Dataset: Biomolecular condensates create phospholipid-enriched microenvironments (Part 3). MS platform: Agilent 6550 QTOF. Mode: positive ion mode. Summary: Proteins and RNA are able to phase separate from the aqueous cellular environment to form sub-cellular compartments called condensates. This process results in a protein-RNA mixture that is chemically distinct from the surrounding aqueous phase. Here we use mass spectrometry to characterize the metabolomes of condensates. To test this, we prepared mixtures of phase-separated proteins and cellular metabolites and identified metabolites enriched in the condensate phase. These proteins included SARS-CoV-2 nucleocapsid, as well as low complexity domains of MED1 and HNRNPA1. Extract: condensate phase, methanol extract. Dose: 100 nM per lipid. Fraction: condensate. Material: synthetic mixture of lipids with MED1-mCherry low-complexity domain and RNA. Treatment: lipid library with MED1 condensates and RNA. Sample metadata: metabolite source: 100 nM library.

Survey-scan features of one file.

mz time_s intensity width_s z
438.379 65 3.9e4 17 -
492.323 65 3.6e4 18 -
236.128 65 3.2e4 23 -
327.254 65 3.0e4 24 -
316.251 65 1.8e4 16 -
109.101 65 1.7e4 12 -
163.075 66 2.3e4 18 -
372.315 66 2.2e4 22 -
267.123 66 2.2e4 16 -
254.140 66 1.8e4 14 -
185.117 66 1.6e4 11 -
386.329 66 1.6e4 11 -
546.361 67 4.0e4 18 -
370.333 67 1.7e4 15 -
256.195 67 1.5e4 11 -
482.406 68 4.1e4 15 1
271.191 68 3.8e4 26 -
257.176 68 3.5e4 30 -
239.156 68 3.5e4 9 -
249.185 68 3.4e4 23 -
267.196 68 3.3e4 24 -
325.273 68 3.3e4 26 -
468.391 68 3.0e4 14 -
317.056 68 2.8e4 23 -
341.270 68 2.6e4 23 -
259.157 68 2.4e4 15 -
300.255 68 2.1e4 22 -
265.181 68 2.1e4 12 -
346.259 68 2.0e4 18 -
328.212 68 1.9e4 17 -
309.205 68 1.8e4 14 -
357.303 68 1.8e4 12 -
569.435 68 1.6e4 10 -
227.128 68 1.4e4 10 -
285.242 69 3.8e4 42 -
195.138 69 3.6e4 40 -
299.223 69 3.1e4 26 -
199.169 69 3.1e4 44 -
251.200 69 2.1e4 23 -
272.223 69 2.1e4 17 -
